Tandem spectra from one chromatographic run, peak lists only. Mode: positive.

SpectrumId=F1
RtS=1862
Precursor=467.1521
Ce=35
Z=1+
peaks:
449.1735 999; 363.2714 876; 335.2482 824; 448.3780 392
351.1823 368; 319.1451 328; 291.0664 247; 407.2208 242
421.2969 226; 431.3141 208; 304.1044 183; 458.1695 166
329.0470 155; 380.7370 149; 381.3492 145; 377.3806 138
362.6687 135; 393.0182 135; 364.4327 134; 383.8571 119
379.1147 112; 376.3021 106; 437.0626 101; 305.2483 98
302.8820 97; 409.0961 96; 309.1194 92; 337.0691 90
287.0956 84; 320.2498 75; 391.9773 74; 202.0018 68
233.2195 67; 395.0846 63; 272.8552 59; 288.9145 56
$$$$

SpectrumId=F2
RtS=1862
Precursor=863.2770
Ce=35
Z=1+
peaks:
687.3051 999; 451.1145 261; 782.0112 143; 837.1802 134
845.9694 129; 797.4035 110; 706.6783 95; 693.2178 56
583.9844 56; 546.3610 50; 853.7747 46; 616.5423 44
752.6306 43; 407.3907 40; 716.3666 40; 698.4529 32
656.9514 25; 564.3179 25; 669.1674 24; 391.2575 24
678.6058 24; 707.8117 23
$$$$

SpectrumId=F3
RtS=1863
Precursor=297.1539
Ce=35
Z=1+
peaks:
265.2427 999; 269.1920 829; 250.7566 753; 288.1094 696
285.9759 645; 236.9837 542; 280.2137 504; 205.0862 485
266.2897 416; 211.1822 410; 253.2172 359; 255.9272 311
243.0461 307; 249.1052 294; 196.0532 270; 195.1856 268
206.9704 255; 228.9083 233; 268.2428 229; 180.9804 211
233.2542 202; 255.1512 198; 220.1879 198; 261.0425 192
186.9754 190; 130.0826 160; 147.1548 156; 199.2500 156
135.1355 151; 288.7560 148; 117.0141 140; 212.9570 139
166.9829 135; 123.0791 129; 200.9990 125; 153.0741 124
$$$$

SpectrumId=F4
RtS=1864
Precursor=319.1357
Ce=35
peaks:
157.1055 999; 301.1131 291; 185.0810 49; 259.0987 34
309.9894 32; 300.0533 31; 229.0732 30; 217.2586 30
257.1894 21; 291.1812 21
$$$$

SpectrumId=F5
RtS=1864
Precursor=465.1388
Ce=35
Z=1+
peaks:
303.1550 999; 285.1693 243; 447.3705 215; 275.1385 100
153.0786 77; 419.0654 75; 317.2507 71; 446.4807 65
400.2422 48; 448.2563 46; 149.0089 42; 327.0797 39
412.3716 35; 420.1981 31; 405.2612 31; 271.2051 30
429.3499 28; 333.2715 28; 280.0685 27; 350.2473 27
331.2874 26; 151.0602 25; 348.9406 24; 289.1939 24
421.2723 23; 385.4131 23; 139.0359 23; 318.3538 23
368.8381 23; 261.2773 22
$$$$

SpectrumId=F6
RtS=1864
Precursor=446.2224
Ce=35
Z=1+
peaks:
135.0096 999; 296.2087 351; 296.8874 288; 266.8329 170
428.9176 93; 428.2325 61; 136.0232 43; 297.7432 41
266.2271 33; 294.8480 27; 285.1324 27
$$$$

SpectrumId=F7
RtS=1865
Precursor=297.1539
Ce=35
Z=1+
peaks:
279.2912 999; 287.8727 355; 249.0299 299; 226.9870 294
251.2052 248; 135.0766 225; 282.2190 194; 193.0622 189
269.2183 170; 261.0403 150; 247.1307 135; 278.1923 129
223.2121 129; 254.9046 125; 281.0409 117; 233.0479 92
219.0163 90; 173.1912 86; 209.0358 79; 169.2146 76
212.9264 72; 186.9885 68; 283.1932 68; 270.0579 65
127.8722 57; 218.0577 57; 275.9946 56; 226.2126 53
130.1376 52; 215.2185 51; 199.0256 46; 229.1652 45
277.3412 43; 274.1484 41; 152.0078 40; 237.2678 40
$$$$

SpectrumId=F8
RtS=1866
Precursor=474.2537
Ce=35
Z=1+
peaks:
135.0759 999; 456.3810 340; 296.2205 231; 312.1749 223
296.9592 219; 294.6966 212; 342.1473 157; 430.3093 116
429.3078 115; 340.0809 111; 345.0490 93; 231.0933 87
178.1072 80; 226.2168 78; 289.1856 74; 311.2242 74
443.0512 69; 358.7561 66; 418.0617 65; 208.1829 60
462.7812 57; 277.0715 56; 305.1985 54; 258.8249 53
248.1258 50; 327.1308 49; 330.8231 48; 276.1306 47
412.1928 44; 425.3264 41; 441.0935 41; 340.8654 41
386.3213 41; 414.4624 40; 466.5207 40; 326.1949 40
$$$$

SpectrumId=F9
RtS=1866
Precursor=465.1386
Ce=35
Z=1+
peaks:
303.1108 999; 447.2829 311; 285.0227 290; 446.2971 93
153.0684 87; 308.1989 65; 317.1788 63; 429.1475 59
349.7050 51; 344.3297 43; 448.3866 41; 402.4933 40
335.3013 38; 419.0790 36; 333.0375 32; 177.1207 31
151.1064 30; 275.1784 26; 233.8911 24; 428.3764 22
378.3516 22; 390.9357 20
$$$$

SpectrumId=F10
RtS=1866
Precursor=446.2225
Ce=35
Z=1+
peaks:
134.9879 999; 296.7068 545; 266.7968 168; 428.8062 141
296.0199 101; 295.3676 68; 266.0495 34; 428.0253 31
136.0885 27
$$$$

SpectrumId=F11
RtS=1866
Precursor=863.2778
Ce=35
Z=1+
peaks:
687.2354 999; 781.6859 262; 451.1241 232; 518.5106 222
854.4227 144; 731.4404 133; 782.6088 129; 780.0985 114
814.3383 100; 627.1430 93; 397.4158 82; 534.1885 79
613.2234 79; 644.6120 77; 785.4915 73; 567.2397 69
511.5208 58; 609.3464 53; 582.3495 50; 700.6093 49
536.8489 48; 702.4445 48; 514.5053 46; 755.6863 45
585.9831 44; 631.3659 42; 721.5223 39; 819.6509 36
844.3691 32; 509.3356 27; 742.2292 25; 788.9282 21
$$$$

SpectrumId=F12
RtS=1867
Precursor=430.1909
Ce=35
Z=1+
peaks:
338.9667 999; 321.0608 611; 338.2935 239; 412.7989 123
162.9237 112; 236.8045 54; 391.1870 44; 303.0543 38
145.0120 33; 400.3091 32; 394.6839 23; 411.7176 22
302.3531 21
$$$$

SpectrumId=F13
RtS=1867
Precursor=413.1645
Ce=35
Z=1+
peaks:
394.8378 999; 280.9066 407; 395.4854 355; 338.8264 288
367.2359 277; 368.4514 226; 320.3476 217; 325.2480 209
403.4625 169; 385.2263 168; 357.6824 165; 361.9358 160
404.3432 160; 371.8966 155; 383.2206 154; 254.1105 151
376.1873 150; 332.2843 140; 379.0004 140; 182.1809 130
377.1282 130; 337.8684 130; 234.0448 119; 316.2443 117
323.2637 103; 291.1453 101; 327.1459 93; 301.1162 92
313.2729 92; 351.9197 87; 398.2093 84; 163.1196 80
378.0927 80; 386.4646 76; 251.2965 74; 333.3337 73
$$$$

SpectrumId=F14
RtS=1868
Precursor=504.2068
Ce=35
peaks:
486.2420 999; 468.2888 141; 170.0842 111; 151.9895 65
450.2477 33
$$$$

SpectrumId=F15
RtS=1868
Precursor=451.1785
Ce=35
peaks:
319.1801 999; 275.0731 152; 317.1478 85; 320.2294 82
288.0460 33; 157.0375 32; 289.0560 28; 361.3206 26
433.2043 21; 432.3281 21
$$$$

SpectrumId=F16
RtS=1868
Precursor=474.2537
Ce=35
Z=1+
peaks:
135.0121 999; 457.1943 466; 296.9342 285; 328.1519 275
431.3102 215; 135.9647 213; 464.8180 205; 346.0378 181
266.7221 131; 294.8649 130; 177.8961 112; 297.8255 97
466.0952 95; 467.2979 87; 429.9164 86; 312.8378 81
296.0323 80; 451.5216 75; 400.1512 72; 407.4401 70
354.7835 68; 227.2590 67; 385.7146 64; 415.1538 61
377.1425 61; 351.3277 61; 378.2270 59; 446.0139 58
371.6987 57; 439.3933 57; 441.3743 56; 310.0943 54
200.1359 54; 225.0182 53; 394.2362 52; 342.1359 46
$$$$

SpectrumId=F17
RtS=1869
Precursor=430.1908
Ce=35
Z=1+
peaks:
338.9305 999; 320.9056 724; 338.2332 179; 320.0956 123
162.8274 83; 412.8018 79; 302.9997 60; 236.9513 48
391.2811 42; 412.1628 31; 144.9244 25; 356.1132 20
$$$$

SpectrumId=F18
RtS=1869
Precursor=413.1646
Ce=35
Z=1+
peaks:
395.1620 999; 404.0728 431; 394.2555 402; 325.1289 325
338.9990 316; 367.0489 285; 348.3795 258; 281.0062 235
251.0648 225; 377.3322 211; 383.2376 171; 280.2259 168
376.4060 157; 320.9265 119; 378.6687 111; 326.1223 104
353.3032 96; 273.2638 95; 135.0058 95; 359.9342 91
261.1969 90; 397.1407 80; 319.0154 69; 385.4073 69
354.4064 66; 341.2433 64; 291.0829 64; 347.1892 61
233.2584 59; 171.0212 58; 322.6513 58; 264.0346 56
189.9690 56; 178.9615 56; 253.3009 56; 195.0876 55
$$$$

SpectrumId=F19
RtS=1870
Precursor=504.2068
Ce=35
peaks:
486.2957 999; 169.9976 135; 468.2469 134; 152.0534 65
450.3208 45
$$$$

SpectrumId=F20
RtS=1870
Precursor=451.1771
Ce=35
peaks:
319.1514 999; 317.1853 87; 275.1391 86; 320.2079 73
361.2962 38; 288.0969 36; 432.2485 22; 157.1159 20
$$$$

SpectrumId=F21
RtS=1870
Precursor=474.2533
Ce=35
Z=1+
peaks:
135.0045 999; 457.0710 250; 296.1635 228; 136.0404 192
266.8288 165; 296.9369 165; 328.2356 160; 342.3619 145
178.1296 122; 295.0928 119; 431.2470 99; 467.2956 95
400.1769 76; 429.0854 75; 430.3542 69; 372.0620 61
266.2260 59; 340.3859 56; 341.3468 52; 313.2997 52
346.0803 47; 378.2593 46; 152.9967 40; 439.1302 37
241.2894 36; 467.9749 32; 466.4701 32; 407.2679 32
460.9550 32; 463.9341 30; 458.3542 28; 387.2160 28
350.0046 27; 401.3394 27; 413.2409 26; 397.3543 26
$$$$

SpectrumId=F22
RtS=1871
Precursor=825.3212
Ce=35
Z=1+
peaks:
692.4157 999; 807.6119 677; 693.3544 535; 812.3515 491
621.2520 286; 561.3001 285; 649.2558 161; 602.0074 146
425.0312 142; 358.4291 132; 467.1066 113; 560.2231 109
788.5623 107; 639.8845 94; 735.4942 64; 509.3932 58
488.4028 56; 638.1467 56; 734.5616 55; 591.1895 54
451.0881 52; 806.5051 51; 477.3611 48; 353.4026 47
739.3344 38; 789.4531 38
$$$$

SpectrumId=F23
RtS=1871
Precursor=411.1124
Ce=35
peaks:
393.0588 999; 212.9696 524; 231.0856 326; 375.2389 307
214.0366 281; 392.3078 276; 249.0643 275; 277.1772 163
123.1045 142; 401.3911 131; 376.2321 123; 295.0906 115
357.0325 103; 350.8361 86; 381.2214 86; 195.1546 85
259.0456 82; 297.2101 69; 124.1102 69; 229.9917 66
372.9182 63; 241.9538 63; 367.3311 63; 345.8535 57
345.1434 56; 352.9291 55; 166.9809 54; 323.3294 54
365.1645 53; 260.0250 52; 349.2051 51; 285.2423 49
186.0753 48; 388.4566 46; 394.0147 45; 207.1942 45
$$$$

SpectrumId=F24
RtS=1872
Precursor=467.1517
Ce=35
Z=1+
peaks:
288.1217 999; 252.1255 366; 335.1973 328; 450.2815 302
449.3354 247; 336.1873 244; 174.0613 217; 363.2098 160
380.1831 153; 163.0494 147; 431.3708 145; 460.0442 144
167.1011 124; 432.2654 111; 306.1246 101; 364.2768 84
346.3640 80; 338.2466 79; 286.1598 76; 275.3409 73
339.1035 72; 421.3165 72; 262.1334 70; 271.1010 67
311.2543 67; 424.2430 63; 392.9250 62; 422.2625 61
337.2037 60; 382.1466 60; 248.9951 57; 401.1217 55
201.0850 54; 263.2962 53; 437.3727 53; 342.6742 52
$$$$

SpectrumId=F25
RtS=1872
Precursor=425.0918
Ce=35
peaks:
262.0898 999; 407.2120 493; 388.9517 281; 263.2651 205
379.0373 131; 248.7644 121; 302.9845 110; 277.0226 98
246.1763 97; 230.9561 83; 364.4222 82; 381.2408 67
380.1481 51; 321.0958 44; 359.0760 43; 378.1237 39
206.0731 38; 300.7308 38; 304.1084 38; 245.0447 37
261.0924 30; 411.1427 29; 127.0398 29; 306.7662 29
159.0321 29; 310.1110 28; 365.1936 27; 324.1916 26
242.9631 25; 408.4499 23; 387.6667 23; 346.3951 22
160.0505 22; 145.1045 20; 389.7822 20
$$$$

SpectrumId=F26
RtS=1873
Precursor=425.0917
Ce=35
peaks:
262.1091 999; 407.0988 441; 406.4675 332; 263.2539 155
389.1548 131; 248.9764 115; 230.9588 95; 246.1216 72
379.0435 62; 303.1506 55; 380.9687 52; 378.2064 52
245.0992 47; 343.1798 41; 359.7573 38; 285.0792 35
376.4203 32; 415.8191 32; 198.9549 32; 371.0439 28
384.3225 28; 410.1117 26; 304.0358 22; 366.0840 20
$$$$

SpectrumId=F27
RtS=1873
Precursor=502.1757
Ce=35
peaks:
424.9442 999; 406.9446 790; 230.8865 348; 388.9540 325
290.9630 216; 248.8049 174; 424.1704 136; 302.9661 111
320.7564 90; 273.0213 49; 260.9261 44; 242.8333 38
466.7342 38; 388.0799 36; 405.3727 36; 371.1111 29
370.0720 27; 484.3058 27; 326.2001 26; 290.2913 26
490.2162 24
$$$$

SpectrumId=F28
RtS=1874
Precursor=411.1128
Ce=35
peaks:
393.0535 999; 213.0007 809; 375.2055 417; 231.0384 350
392.2001 350; 248.9583 343; 123.0875 278; 184.9994 225
276.9180 220; 213.9717 204; 259.0929 190; 294.9601 188
124.0336 162; 401.7662 143; 367.2967 129; 336.3218 94
149.9854 91; 230.1844 86; 376.1399 85; 364.3913 81
257.0536 80; 320.9108 80; 365.2048 73; 351.1655 70
194.9026 68; 271.1485 64; 167.0762 62; 373.1582 61
281.0320 59; 357.2028 55; 339.0004 54; 207.2043 53
395.4226 50; 259.9558 48; 293.2426 46; 243.8136 45
$$$$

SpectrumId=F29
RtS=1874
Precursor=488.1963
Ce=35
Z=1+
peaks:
410.9053 999; 303.1550 490; 393.0234 467; 374.8092 216
410.2929 206; 470.3061 161; 392.3625 126; 231.0536 92
248.9319 70; 356.7599 52; 469.0481 39; 212.9280 37
374.1908 37; 479.1916 36; 442.2108 29; 466.3924 29
401.1929 28; 341.2054 26; 413.3583 25; 400.2798 24
326.3671 24; 194.2324 23
$$$$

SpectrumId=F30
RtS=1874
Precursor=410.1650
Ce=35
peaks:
212.9865 999; 374.8911 437; 122.9480 326; 392.3170 175
295.1033 135; 277.0615 105; 231.0751 87; 391.2899 68
400.8408 65; 184.9536 53; 195.0695 50; 364.0985 44
294.3685 43; 350.2770 43; 248.0219 40; 347.0336 37
310.3400 34; 177.2301 34; 285.0419 33; 242.9247 31
214.1009 30; 366.2096 29; 150.0102 29; 167.1144 29
393.3753 28; 379.7497 28; 247.1946 26; 270.2716 24
164.9084 23; 356.6649 23; 256.9723 22; 215.0383 20
398.7760 20
$$$$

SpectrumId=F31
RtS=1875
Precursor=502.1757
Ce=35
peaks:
424.9492 999; 407.1070 636; 389.0466 352; 230.9903 281
290.9760 226; 248.8250 223; 302.9172 168; 406.3173 140
424.2700 128; 320.8858 118; 273.0948 83; 261.0221 68
484.3227 41; 467.0695 32; 371.1421 29; 326.1709 28
370.2757 25; 284.9482 20
$$$$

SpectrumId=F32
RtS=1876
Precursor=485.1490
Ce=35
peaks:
309.2704 999; 447.6525 855; 441.2987 663; 281.0707 523
467.1861 410; 466.5347 330; 379.2242 323; 280.1318 309
323.0824 219; 365.0719 169; 203.1185 169; 347.2566 156
351.1062 156; 353.1255 154; 462.9128 131; 304.7629 129
223.0240 121; 282.2174 109; 401.2795 99; 187.1427 98
352.0662 85; 440.2912 83; 439.2924 80; 450.3943 76
449.5464 74; 262.0275 73; 246.2012 72; 364.3317 72
432.1947 71; 457.6870 70; 322.1243 70; 468.2641 61
264.2438 57; 377.6880 56; 258.1941 55; 222.0718 54
$$$$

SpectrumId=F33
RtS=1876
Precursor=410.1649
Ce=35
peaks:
212.9771 999; 374.9394 446; 123.0344 377; 392.2076 198
294.9506 124; 231.0540 98; 184.9827 91; 391.3730 87
195.0329 79; 277.9872 75; 277.0304 74; 285.1756 60
310.3091 59; 400.8457 59; 256.9237 55; 364.2275 51
350.2809 50; 259.1554 49; 311.1729 39; 241.0429 36
356.9893 35; 343.0949 34; 203.0310 33; 292.2504 28
205.0312 27; 320.2629 26; 149.9918 26; 346.8266 23
393.2378 23; 242.8327 23; 373.0154 22; 288.3106 22
247.9938 21; 365.2274 21; 146.9075 21; 366.1303 21
$$$$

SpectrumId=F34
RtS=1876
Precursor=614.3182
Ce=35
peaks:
596.2216 999; 588.7474 510; 604.7886 435; 567.7148 419
451.2310 403; 577.4996 373; 600.9567 355; 570.2312 250
406.3967 239; 541.6657 227; 417.2293 216; 585.3868 209
583.5039 181; 434.2913 174; 524.3395 157; 507.1537 147
438.5316 140; 330.0114 138; 523.4061 130; 586.6002 122
308.2245 121; 605.6982 121; 525.6437 119; 313.1152 114
286.1597 113; 424.8677 110; 306.0018 110; 503.5192 109
522.0621 106; 502.1359 90; 240.8560 87; 449.2621 85
230.8929 82; 348.0934 79; 353.4260 76; 266.1577 76
$$$$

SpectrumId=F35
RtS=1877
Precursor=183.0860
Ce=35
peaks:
164.9823 999; 147.0449 594; 141.8387 278; 128.9917 115
111.0068 38; 68.9473 33; 99.0667 31; 155.0285 27
137.1228 25
$$$$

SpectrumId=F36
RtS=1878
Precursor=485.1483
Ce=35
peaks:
309.2459 999; 447.8740 538; 467.2572 419; 280.1597 388
281.1855 375; 441.1480 322; 351.1662 196; 322.9707 169
466.2155 168; 282.1772 144; 379.1851 142; 347.1495 126
365.0634 106; 305.0771 106; 203.0571 85; 473.8687 81
468.1452 74; 409.7434 66; 263.1057 65; 262.2294 60
310.2175 54; 439.0282 53; 186.9425 53; 476.3401 45
387.3532 44; 412.0571 42; 457.4132 42; 342.1783 42
317.0487 40; 311.3010 40; 411.3802 39; 140.1441 36
448.9926 35; 222.9547 33; 308.1009 29; 204.9637 29
$$$$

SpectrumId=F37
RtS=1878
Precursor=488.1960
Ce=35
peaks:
411.0239 999; 303.1701 929; 392.8669 719; 410.2950 346
470.0305 234; 230.9690 134; 248.8087 134; 374.8363 109
470.9034 82; 401.1624 76; 479.5161 73; 341.1310 61
308.2685 59; 374.0150 41; 359.0667 40; 355.0379 40
323.2972 38; 451.9846 37; 383.2578 36; 357.3311 35
261.0154 30; 444.7173 29; 478.6836 28; 212.9536 25
317.3471 24; 390.1761 23; 349.3914 23; 194.2174 21
466.8289 21
$$$$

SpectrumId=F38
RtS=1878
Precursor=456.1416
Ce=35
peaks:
438.1442 999; 439.2065 220; 420.2677 117; 335.2641 24
$$$$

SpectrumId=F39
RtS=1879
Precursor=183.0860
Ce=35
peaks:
164.9886 999; 147.0210 559; 141.8916 238; 128.9750 86
111.0630 35; 68.9177 32; 154.9802 25; 99.0210 23
$$$$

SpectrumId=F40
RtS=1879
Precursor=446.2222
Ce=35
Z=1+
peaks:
135.0368 999; 386.9072 71; 299.2868 65; 295.1633 57
284.1428 56; 316.3369 55; 327.1493 50; 317.2608 49
314.2014 44; 427.2156 42; 260.1710 34; 313.1792 33
427.8826 30; 283.1821 29; 415.9134 25; 436.5242 22
239.1587 22; 295.7648 22; 405.9842 21; 261.1178 20
$$$$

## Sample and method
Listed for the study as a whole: Petroselinum crispum, blank sample
Mass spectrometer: LTQ-FT (Thermo Fisher Scientific)
Sample: treatment: cultivation shelf grown; organism: Petroselinum crispum; cultivar: Paramount; tissue: shoot
Title: LC-MS analysis of parsley
